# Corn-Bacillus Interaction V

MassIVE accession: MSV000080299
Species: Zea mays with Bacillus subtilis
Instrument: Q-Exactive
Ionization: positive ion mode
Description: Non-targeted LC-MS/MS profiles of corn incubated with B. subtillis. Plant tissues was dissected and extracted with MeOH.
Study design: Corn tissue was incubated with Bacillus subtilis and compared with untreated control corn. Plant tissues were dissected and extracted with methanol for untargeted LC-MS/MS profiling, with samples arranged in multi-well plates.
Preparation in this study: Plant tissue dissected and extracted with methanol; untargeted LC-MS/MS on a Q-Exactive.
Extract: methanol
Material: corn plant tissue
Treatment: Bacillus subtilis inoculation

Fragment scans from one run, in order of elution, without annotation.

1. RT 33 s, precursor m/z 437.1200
110.0613;15  124.0757;26  125.0611;18  138.0550;41  140.0700;25  149.0254;18  152.0706;100  166.0499;90  203.0728;36  207.1044;15  208.0605;28  226.0711;42  230.0843;20  235.0999;17  237.0312;18  258.0751;32  263.0919;20  276.0892;16

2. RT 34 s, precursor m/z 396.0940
98.9764;10  116.9869;7  128.9871;9  138.0564;7  140.0700;11  150.0568;7  160.0389;6  166.0518;8  185.0417;19  203.0536;6  203.0724;7  219.0177;44  231.0475;100  232.0548;10  237.0280;51  249.0789;7  259.0456;9  396.0924;81

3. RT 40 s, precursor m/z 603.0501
155.0015;9  157.0174;7  173.0122;16  175.0279;15  182.9962;7  186.9912;14  201.0069;50  205.0018;8  219.0177;72  226.9860;8  237.0281;14  244.9967;71  245.9998;6  263.0071;100  264.0104;9  371.0284;7  415.0182;35  416.0215;6

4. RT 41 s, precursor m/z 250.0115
84.9597;7  104.1069;7  130.9834;9  153.0182;23  158.9986;6  166.0519;9  179.0294;17  182.1176;5  186.9914;14  189.0135;11  205.0053;9  205.0288;5  207.0244;100  218.9914;5  232.1548;7  233.0074;20  233.1652;7  234.0376;10

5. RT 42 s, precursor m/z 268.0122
84.9597;12  116.9662;18  130.9818;44  136.0636;15  155.0016;35  158.9964;12  173.0121;65  175.0280;16  182.9993;12  186.9913;45  196.9925;16  201.0068;39  205.0020;26  219.0177;67  237.0284;17  244.9967;75  250.9706;13  263.0071;100

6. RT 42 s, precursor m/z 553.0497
109.0283;21  138.0548;16  166.0498;64  197.0123;27  201.0099;25  213.0104;14  215.0227;100  219.0176;39  233.0334;19  237.0461;14  244.9964;35  263.0114;42  281.0340;29  295.0479;23  299.0431;20  321.0335;16  365.0181;93  366.0212;17

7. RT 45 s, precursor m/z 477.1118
160.0380;1  161.0210;54  162.0264;5  192.0661;2  193.0497;5  234.0403;2  294.0780;2  298.0723;1  330.0950;9  331.0775;28  332.0882;5  340.0794;13  341.0867;2  354.0616;1  368.0759;1  386.0904;2  404.0953;100  405.0985;24

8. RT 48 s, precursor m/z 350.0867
90.9775;5  110.0610;3  111.0441;20  138.0567;14  139.0390;100  140.0432;9  140.0682;21  152.0716;3  154.0508;3  166.0500;37  175.0780;3  194.0473;4  195.8512;3  208.0628;5  230.0843;3  231.0793;4  291.1011;3

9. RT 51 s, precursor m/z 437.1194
138.0550;35  150.0568;19  152.0726;36  166.0499;100  175.0779;15  203.0703;32  208.0605;36  216.0690;20  230.0812;36  240.0218;15  244.0609;20  258.0757;74  259.0821;18  262.1115;19  276.0857;23  290.1023;49  318.0966;33  346.0995;16

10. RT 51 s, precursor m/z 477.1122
161.0209;89  162.0260;9  192.0644;7  193.0502;9  234.0406;11  266.0685;4  330.0947;21  331.0779;36  332.0842;6  340.0793;43  341.0858;7  368.0803;9  386.0919;12  403.1121;6  404.0955;100  405.0980;25  441.0970;5  477.1181;7

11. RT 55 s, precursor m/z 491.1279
124.0873;2  161.0209;36  162.0264;4  172.1060;2  192.0645;8  241.0060;3  277.2833;3  298.0723;4  329.0877;4  330.0936;21  386.0893;2  418.1108;100  419.1137;24  474.3038;2  491.1328;7

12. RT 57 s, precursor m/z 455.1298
110.0600;19  138.0549;100  139.0390;14  152.0706;23  166.0499;66  203.0701;15  208.0603;34  230.0812;11  258.0757;30  263.0909;62  264.0943;12  276.0858;10  290.1020;21  291.0847;53  292.0883;11  317.0765;15  318.0981;13  332.0746;12

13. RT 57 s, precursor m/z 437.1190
110.0600;16  138.0550;49  139.0405;14  150.0562;10  152.0707;24  163.0389;41  166.0499;100  208.0609;29  216.0680;10  227.1253;16  230.0849;11  237.0110;10  258.0757;20  276.0857;17  290.1017;35  300.0908;12  318.0971;32  336.1134;12

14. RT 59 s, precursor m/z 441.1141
96.0453;14  110.0611;21  138.0548;100  139.0390;40  140.0717;20  152.0353;7  166.0501;60  178.0512;11  196.0601;35  203.0724;12  208.0636;14  244.0630;12  248.0952;8  249.0786;16  258.0787;8  276.0895;7  277.0745;15  332.0811;7

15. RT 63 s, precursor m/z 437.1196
110.0601;12  138.0568;45  139.0408;20  149.0254;8  152.0727;7  163.0390;54  166.0500;100  167.0556;11  203.0733;10  208.0628;5  216.0686;7  230.0852;8  237.0106;9  255.0224;7  258.0801;13  273.0310;3  276.0865;11  429.0767;10

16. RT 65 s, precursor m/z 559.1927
146.0616;23  163.0395;3  188.0706;100  189.0764;12  205.0970;29  263.1784;2  398.7476;2

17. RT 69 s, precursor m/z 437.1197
110.0600;13  122.0613;5  138.0550;42  139.0390;16  149.0252;5  152.0705;8  163.0411;5  166.0499;100  167.0538;9  175.0756;6  203.0701;14  208.0604;9  216.0691;7  230.0815;8  258.0758;18  276.0907;9  290.1065;5  314.0709;6

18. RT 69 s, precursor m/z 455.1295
96.0453;12  110.0613;21  138.0550;100  139.0405;11  140.0702;16  152.0728;16  166.0499;71  196.0603;29  203.0733;12  208.0605;19  216.0686;8  230.0842;9  248.0957;8  258.0763;19  276.0911;12  294.0944;42  304.0854;10  359.0940;8

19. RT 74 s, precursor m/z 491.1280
121.0905;4  140.0686;4  160.0385;8  161.0226;4  248.0558;8  258.0800;4  294.0789;18  312.0873;6  340.0793;100  341.0888;21  368.0779;15  385.1059;5  386.0873;7  403.1176;9  417.1360;18  418.1113;89  419.1207;24  441.0971;15

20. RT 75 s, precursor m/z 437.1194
110.0600;14  138.0550;40  139.0391;13  140.0696;4  149.0252;4  166.0499;100  167.0534;9  175.0773;4  194.0470;4  203.0730;9  208.0632;6  216.0686;4  230.0845;6  244.0627;4  258.0754;11  276.0866;7  286.0738;4  314.0698;5

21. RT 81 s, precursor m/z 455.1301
96.0454;8  110.0600;20  138.0549;100  139.0405;10  139.0614;9  140.0720;9  152.0720;4  166.0499;73  196.0608;20  203.0731;12  208.0636;9  216.0680;5  230.0848;8  248.0948;8  258.0753;14  276.0911;9  304.0856;10  359.0951;9

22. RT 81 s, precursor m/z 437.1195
110.0600;13  122.0614;5  123.0457;4  138.0549;55  139.0408;11  139.0602;5  140.0701;13  149.0253;6  152.0724;5  166.0499;100  167.0534;9  175.0778;7  189.0354;5  194.0474;5  203.0705;10  208.0639;4  258.0760;11  276.0899;6

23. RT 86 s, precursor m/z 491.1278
124.0881;15  140.0696;16  155.1205;16  160.0386;18  161.0228;39  340.0856;61  342.1004;15  368.0785;12  382.8260;12  385.1057;13  403.1201;15  418.1102;100  419.1234;12  429.3478;15  441.0977;59  442.1025;19  464.2620;17  472.5237;13

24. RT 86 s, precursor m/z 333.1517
86.0966;37  87.1005;4  157.1349;4  171.1007;3  333.1517;100

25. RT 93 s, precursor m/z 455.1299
110.0602;15  138.0549;100  139.0405;12  139.0603;13  152.0704;14  166.0499;69  175.0777;16  196.0633;13  203.0704;30  208.0606;21  230.0814;36  237.0069;14  258.0758;64  259.0828;16  276.0861;28  286.0696;13  290.1016;28  328.0815;13

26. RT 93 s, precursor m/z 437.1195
86.0966;10  95.0499;4  110.0601;12  111.0449;4  138.0550;46  139.0388;14  149.0252;4  164.0185;6  166.0499;100  167.0537;9  175.0773;4  194.0453;7  203.0731;5  220.0987;4  230.0849;9  244.0646;5  258.0757;14  276.0858;9

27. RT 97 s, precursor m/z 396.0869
108.0455;21  136.0394;72  140.0685;24  147.0069;12  156.0132;7  158.0291;6  161.1339;7  163.0411;20  186.0219;100  193.0636;7  210.0221;22  211.0717;22  229.0633;12  241.0303;7  260.0820;7  269.9855;14  275.0515;7  303.0462;6

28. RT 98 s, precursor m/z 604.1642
119.0495;2  147.0459;15  163.0403;3  287.0254;5  287.0547;100  288.0580;17  359.8148;2  449.1089;16

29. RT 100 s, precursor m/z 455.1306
96.0454;5  110.0611;14  138.0550;100  139.0405;5  163.0414;13  166.0500;90  167.0551;14  194.0470;5  203.0729;14  230.0845;18  237.0096;7  244.0631;11  255.0205;8  258.0755;31  273.0313;5  276.0893;5  290.1065;14  304.0842;6

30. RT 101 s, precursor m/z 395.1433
110.0601;30  136.0393;10  138.0550;100  139.0585;8  147.0054;6  152.0724;3  163.0388;5  185.0422;5  186.0220;8  203.0730;3  210.0221;5  230.0813;5  232.0707;7  233.0814;5  236.9720;5  240.0900;4  258.0758;17  290.1017;8

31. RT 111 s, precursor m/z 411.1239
86.0971;13  95.1169;8  97.1282;7  175.8029;8  185.1161;8  185.8153;9  202.9879;9  203.0525;89  227.7409;9  231.1036;9  249.1093;100  264.8961;9  269.7607;10  335.0187;9  348.1941;19  381.2170;17  404.7292;10

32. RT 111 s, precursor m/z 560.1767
110.0616;13  128.0721;3  140.0704;7  147.0465;4  254.1067;1  272.1168;1  287.0260;7  287.0604;100  288.0637;20  336.1974;4

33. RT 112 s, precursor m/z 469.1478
110.0601;9  111.0440;5  113.0962;3  122.0600;3  138.0550;52  139.0586;7  147.0440;4  153.0547;3  157.0495;6  166.0500;100  167.0534;16  171.0652;19  194.0447;15  195.0487;3  226.0712;30  227.0746;7  309.0364;3  447.3456;3

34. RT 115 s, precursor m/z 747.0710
119.0492;8  147.0441;100  148.0475;9  158.9967;7  177.0070;8  202.9885;4  221.0138;7  239.0228;21  257.0333;11  264.9869;6  287.0223;4  297.0274;8  305.0334;4  323.0431;4  393.0135;7  411.0241;8  429.0347;6  454.9979;5

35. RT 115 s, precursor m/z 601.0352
86.0965;16  119.0492;11  131.0016;15  147.0441;100  148.0475;10  149.0122;11  150.9914;16  158.9988;14  177.0070;18  231.0112;19  239.0238;18  248.0528;73  257.0330;9  264.9865;21  282.9968;10  377.0548;10  436.9872;12  454.9980;34

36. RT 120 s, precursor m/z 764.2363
85.0285;6  95.0492;2  97.0285;3  110.0601;4  122.0600;2  123.0441;3  127.0390;2  138.0550;5  166.0500;92  167.0535;8  194.0449;100  195.0484;11  212.0555;63  213.0589;7  254.0337;2  294.0281;3  312.0385;2  447.3467;2

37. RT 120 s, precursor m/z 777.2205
95.0492;3  110.0601;5  123.0441;5  137.0472;5  138.0552;4  153.0545;6  166.0500;88  167.0534;8  181.0370;12  194.0449;100  195.0484;12  196.0605;61  197.0638;6  212.0554;37  213.0587;4  224.0555;93  225.0593;12  242.0659;21

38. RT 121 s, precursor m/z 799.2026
166.0501;3  185.0422;83  186.0457;7  191.0554;14  203.0527;19  209.9849;4  218.0427;3  231.0477;50  232.0510;3  246.0371;3  266.9825;4  291.9902;3  396.0904;15  397.0938;3  409.0974;3  426.1010;100  427.1043;21  495.0833;3

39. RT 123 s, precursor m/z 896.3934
83.0120;5  95.9863;5  98.0970;6  145.0296;8  166.0518;7  168.8476;5  177.0578;24  265.0894;6  493.2817;100  494.2947;35  812.7670;6  862.8852;6  884.7148;6

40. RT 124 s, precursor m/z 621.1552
137.0233;8  184.1720;3  185.0421;100  186.0485;7  194.0449;7  203.0529;16  216.0270;4  231.0478;62  232.0506;5  287.0546;32  288.0581;6  339.0931;3  356.1131;12  374.1230;6  379.0873;4  396.0419;4  396.0904;72  397.0932;14

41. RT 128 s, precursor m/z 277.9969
84.9598;100  85.9632;1  86.0965;18  102.9703;20  120.9809;7  166.0864;1  192.0633;2  194.0126;1  212.0230;1  220.0581;2  240.0180;3  248.0528;5  258.0284;3  268.0125;2  277.9967;6

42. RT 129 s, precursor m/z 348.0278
151.9795;19  181.9900;45  209.9850;100  210.9877;11  212.0011;19  212.9852;12  221.9851;21  225.9800;10  230.9950;7  237.9798;25  239.9961;43  243.9738;10  255.9903;47  265.9744;34  283.9850;9  285.9855;8  307.0008;21  325.0112;10

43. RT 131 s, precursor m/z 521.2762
84.0820;71  98.0978;29  110.0980;14  155.1205;8  265.0547;13  307.0658;31  364.1261;41  365.1288;11  395.1609;11  421.1761;10  433.1758;29  434.1796;12  435.1906;20  464.2183;100  465.2210;32  478.2336;90  479.2375;34  521.2761;71

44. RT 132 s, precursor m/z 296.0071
84.9599;100  102.9703;20  120.9808;8  198.0334;3  200.0298;23  201.0376;6  217.0324;3  232.9281;4  240.0181;5  241.0019;3  246.0351;7  254.0238;3  256.0196;51  258.0277;3  268.0129;3  274.0304;13  277.9968;10  296.0074;24

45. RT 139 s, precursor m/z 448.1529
86.0974;11  93.0345;8  121.0664;9  137.0250;8  147.0454;6  149.0599;24  153.0932;8  177.0572;20  181.0861;22  209.0811;76  241.0987;15  287.0546;52  299.0543;18  329.0658;18  384.1536;100  385.1569;27  413.0958;8  448.1513;18

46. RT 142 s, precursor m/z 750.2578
95.0114;8  96.0192;8  113.0209;10  127.0385;6  128.0459;7  141.0540;7  157.0495;9  169.0472;14  185.0421;31  186.0514;8  203.0532;10  231.0477;34  363.1416;80  364.1466;15  364.2278;15  379.0878;100  380.0916;22  410.1045;16

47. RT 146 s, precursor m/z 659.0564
287.0543;43  288.0613;4  309.0365;74  343.0190;13  361.0233;100  362.0264;15  379.0345;24  385.0234;15  386.0325;5  403.0346;22  412.9595;21  487.0649;13  505.0630;15  513.1110;14  529.0658;18  530.0770;8  547.0749;20  555.1135;17

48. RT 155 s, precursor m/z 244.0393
86.0973;4  152.0033;2  166.0519;3  169.0875;2  179.9969;24  181.0014;1  197.9822;4  198.0075;100  199.0110;6  216.0182;14  221.0236;5

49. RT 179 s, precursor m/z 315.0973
177.0563;1  199.1263;2  217.0322;3  217.0611;100  218.0642;13  219.0698;1  232.9281;4  250.9435;2  315.0966;21

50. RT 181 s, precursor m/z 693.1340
230.9506;4  367.0186;4  385.0241;44  386.0350;13  389.0233;7  399.0453;18  401.0175;34  403.0341;100  404.0450;20  417.0571;22  419.0333;5  421.0535;15  427.0403;6  445.0510;8  469.0536;17  470.0533;4  487.0600;6  501.0747;14

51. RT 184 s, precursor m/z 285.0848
81.0706;4  84.9605;4  91.0548;3  92.0478;4  98.0606;4  120.0434;15  121.0650;32  145.0513;3  147.0443;100  148.0495;19  188.0319;32  193.1248;3  197.0145;4  216.0274;66  220.9086;3  222.9014;4  240.9135;14  285.0842;99

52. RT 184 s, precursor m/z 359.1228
86.0972;6  95.8896;3  102.0922;5  146.0579;38  155.0331;3  156.1041;15  166.0523;16  178.0840;28  196.0965;3  206.9320;4  221.0900;100  222.0957;6  222.1534;3  224.9412;8  273.0439;12  285.1029;4  311.1497;4  312.1554;4

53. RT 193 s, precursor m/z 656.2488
145.0607;100  155.0829;12  171.0128;9  189.0561;11  193.0345;7  199.0750;27  223.0454;12  225.1292;8  313.1468;27  314.1495;8  315.1637;6  316.0770;8  331.1538;53  363.1317;10  437.9764;6  509.1931;43  510.2076;7  581.2239;7

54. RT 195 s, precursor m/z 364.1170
86.0968;7  124.9756;5  149.0250;11  364.1164;100

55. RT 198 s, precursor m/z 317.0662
84.9606;4  121.0285;27  122.0327;1  209.0104;1  223.0257;2  257.0191;5  257.0444;100  258.0477;20  287.1073;1  317.0647;7

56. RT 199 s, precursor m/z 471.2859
89.0600;13  195.0829;3  225.0941;11  227.1088;3  237.0951;8  239.1101;7  242.0965;4  307.1724;6  339.2024;12  349.1831;4  367.1920;14  379.0277;4  381.0146;4  400.2169;4  402.2274;100  403.2300;35  460.9768;3  471.2928;8

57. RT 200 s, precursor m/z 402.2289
84.0454;6  112.1002;5  233.8014;5  237.0934;7  239.1093;5  242.0954;8  260.1877;5  304.1585;6  367.1955;7  377.0240;17  402.2276;100

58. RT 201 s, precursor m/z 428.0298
341.0029;4  359.0074;12  360.0195;3  377.0182;100  378.0217;19  379.0284;3  395.0291;24  396.0323;6  400.0399;2  405.0182;1

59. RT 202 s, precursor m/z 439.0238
120.0816;4  129.1190;4  220.1981;5  270.9645;4  349.1681;18  374.9807;100  375.9474;5  375.9917;18  377.0193;33  388.9598;29  389.9695;8  390.9662;5  392.9910;63  394.0005;17  395.0381;7  397.9966;63  399.0093;20  416.0096;9

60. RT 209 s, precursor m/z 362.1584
81.0707;4  90.9776;8  100.0483;2  113.0009;4  133.8463;2  149.0251;9  164.0715;2  169.0284;3  221.2327;2  232.1714;3  248.2472;2  250.1841;12  268.0866;2  270.2137;2  276.1642;10  294.1702;16  344.2254;2  362.1580;100

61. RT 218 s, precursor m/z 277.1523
80.9481;18  81.0706;3  84.9603;3  90.9776;2  99.0813;2  113.0604;2  141.0928;9  149.0254;8  213.9247;4  219.0596;2  230.9589;3  231.0639;2  250.1412;80  251.1483;9  254.0770;14  259.1194;2  260.1666;4  277.1521;100

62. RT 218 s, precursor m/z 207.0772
84.9598;100  95.0493;2  102.9703;21  110.0599;1  120.9809;10  125.9863;18  143.9969;49  149.0599;5  162.0075;6  166.0500;78  167.0138;2  167.0536;9

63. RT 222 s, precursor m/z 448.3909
77.0796;1  89.0605;1  191.1087;1  287.0543;14  288.0595;2  325.0035;2  343.0133;11  344.0190;2  360.9821;3  361.0233;88  362.0270;20  363.0341;5  379.0328;24  380.0443;6  385.0468;2  448.3874;100

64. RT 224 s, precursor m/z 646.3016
76.0225;15  144.0127;6  162.0222;28  179.0483;29  231.0468;16  233.0621;18  287.0546;35  288.0630;18  335.1721;17  346.1879;7  371.1653;25  378.2105;23  481.2390;26  499.2467;100  500.2500;34  501.2582;7  571.2755;18  646.3062;6

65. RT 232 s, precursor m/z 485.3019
90.9775;5  216.0804;6  220.9369;5  225.0930;6  237.0940;6  239.1100;6  242.0970;6  259.1203;30  260.1273;4  300.9174;5  349.1837;6  350.8987;5  353.2161;7  381.2078;5  398.2374;7  416.2431;100  417.2475;25  485.3049;25

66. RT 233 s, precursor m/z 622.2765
167.0450;4  177.0653;3  221.0568;8  251.0678;6  278.0794;16  287.0544;14  288.0635;13  347.1696;6  349.1807;26  350.1891;7  475.2335;9  493.2343;78  494.2374;26  495.2367;5  577.2672;8  604.2759;7  605.2629;3  622.2776;100

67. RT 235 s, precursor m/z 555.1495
145.0298;11  153.0198;10  177.0547;78  181.0523;25  208.0759;18  256.0742;14  270.0550;8  284.0677;55  285.0749;15  299.0544;68  300.0637;23  312.0669;26  315.0539;24  329.0649;67  330.0764;30  331.0807;100  332.0902;23  555.1492;89

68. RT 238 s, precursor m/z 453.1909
90.9775;3  123.1174;3  128.8439;3  155.0455;3  232.9323;3  249.0032;3  320.3276;3  361.0294;14  362.0308;4  379.0392;5  413.2731;17  453.1881;100

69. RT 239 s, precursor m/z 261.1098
90.9767;100  133.0931;5  133.1027;21  151.1133;7  161.0977;5  179.1085;6  187.1354;15  189.0930;4  192.9418;4  201.1518;15  211.2445;4  217.0891;18  219.1015;4  233.1173;59  234.1235;6  237.9098;5

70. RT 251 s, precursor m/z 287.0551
83.0497;1  84.9604;1  90.9767;23  93.0706;1  121.0296;1  123.1183;3  124.0880;1  124.1135;2  153.0191;1  165.0193;1  165.1158;2  166.0994;1  196.0991;1  220.9345;8  222.9026;2  240.9136;2  242.9091;1  287.0545;100

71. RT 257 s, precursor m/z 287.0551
83.0606;1  84.9606;2  90.9767;28  93.0707;1  121.9966;1  124.0887;3  142.9882;1  153.0195;1  165.0197;1  165.1156;3  166.0990;1  183.0302;1  213.0571;1  220.9349;9  222.9010;1  240.1005;1  240.9094;4  287.0545;100

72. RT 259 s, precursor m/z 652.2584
138.0570;7  191.0178;9  201.0208;24  219.0314;8  255.0318;8  268.0641;12  286.0752;8  312.0492;100  328.1070;29  330.0665;23  346.0420;11  363.1897;7  365.0223;7  379.1651;11  466.1995;7  523.2258;29  577.2379;10  652.2593;71

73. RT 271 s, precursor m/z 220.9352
84.9604;3  87.0448;3  90.9767;100  91.0552;11  111.9690;4  119.0493;42  133.0658;2  135.0457;10  139.9649;3  149.0257;2  157.9751;3  163.0391;23  163.0755;18  176.1455;2  178.1253;36  180.0684;3

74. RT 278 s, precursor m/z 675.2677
94.0886;3  379.3979;3  497.1805;18  498.1945;12  511.2083;3  643.2499;11  644.2453;22  645.2626;17  646.2638;5  657.2717;14  658.2687;12  675.2661;100
